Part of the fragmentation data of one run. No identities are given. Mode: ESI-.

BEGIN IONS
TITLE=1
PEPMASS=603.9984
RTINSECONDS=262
212.089 100
228.069 62
130.087 30
141.015 23
156.992 15
310.069 9
299.137 7
59.018 5
254.963 5
299.125 5
164.066 2
229.065 2
239.000 2
240.061 2
301.130 2
326.038 2
333.106 2
408.048 2
END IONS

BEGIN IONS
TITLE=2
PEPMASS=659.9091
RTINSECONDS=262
463.944 100
228.064 76
365.977 71
392.878 31
130.091 27
294.899 25
156.997 23
212.093 9
59.015 6
141.023 6
359.142 6
158.991 3
229.056 3
229.073 3
262.044 3
283.151 3
366.967 3
367.102 3
390.040 3
393.135 3
464.953 3
561.925 3
562.245 3
END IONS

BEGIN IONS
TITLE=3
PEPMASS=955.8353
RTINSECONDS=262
661.898 100
659.893 74
759.888 54
561.948 22
563.922 22
617.893 22
715.861 22
561.925 18
590.830 18
757.875 18
228.060 13
490.854 13
492.839 13
688.805 13
813.840 13
130.091 9
394.878 9
463.947 9
465.959 9
490.836 9
588.833 9
660.904 9
662.769 9
662.892 9
688.776 9
760.895 9
857.852 9
158.989 4
END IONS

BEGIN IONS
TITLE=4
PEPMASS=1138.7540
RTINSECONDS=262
550.888 100
646.873 100
228.067 67
548.875 67
561.925 67
648.872 67
661.901 67
759.903 67
844.847 67
1040.929 67
130.084 33
156.983 33
299.127 33
352.940 33
452.906 33
563.915 33
646.844 33
648.822 33
744.749 33
744.853 33
746.821 33
746.852 33
746.879 33
772.048 33
773.990 33
842.745 33
844.806 33
845.141 33
END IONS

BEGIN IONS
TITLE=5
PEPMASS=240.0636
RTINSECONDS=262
130.091 100
59.017 40
71.014 32
59.021 8
60.017 8
72.016 8
END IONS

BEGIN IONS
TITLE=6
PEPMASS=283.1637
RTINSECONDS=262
130.086 100
END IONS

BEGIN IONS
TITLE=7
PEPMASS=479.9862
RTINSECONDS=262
130.084 100
131.089 7
213.093 7
284.155 7
89.024 4
131.098 4
212.087 4
283.158 4
END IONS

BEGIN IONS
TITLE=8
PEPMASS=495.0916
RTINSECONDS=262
130.087 100
299.137 15
228.060 9
END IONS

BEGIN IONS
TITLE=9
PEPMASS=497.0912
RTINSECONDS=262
130.087 100
299.134 24
228.056 6
301.130 6
131.091 3
241.042 2
END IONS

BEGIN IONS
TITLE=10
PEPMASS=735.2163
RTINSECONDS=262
299.134 100
130.087 9
228.067 6
300.144 5
468.197 3
END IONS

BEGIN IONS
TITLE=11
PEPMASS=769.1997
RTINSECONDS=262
299.142 100
333.119 16
468.185 6
130.089 5
300.146 4
228.058 3
502.195 2
END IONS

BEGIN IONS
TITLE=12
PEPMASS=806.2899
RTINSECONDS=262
299.139 100
468.194 10
130.086 10
637.242 5
END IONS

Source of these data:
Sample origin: Homo sapiens
MS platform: ABI Sciex 6600 TripleTOF
Sample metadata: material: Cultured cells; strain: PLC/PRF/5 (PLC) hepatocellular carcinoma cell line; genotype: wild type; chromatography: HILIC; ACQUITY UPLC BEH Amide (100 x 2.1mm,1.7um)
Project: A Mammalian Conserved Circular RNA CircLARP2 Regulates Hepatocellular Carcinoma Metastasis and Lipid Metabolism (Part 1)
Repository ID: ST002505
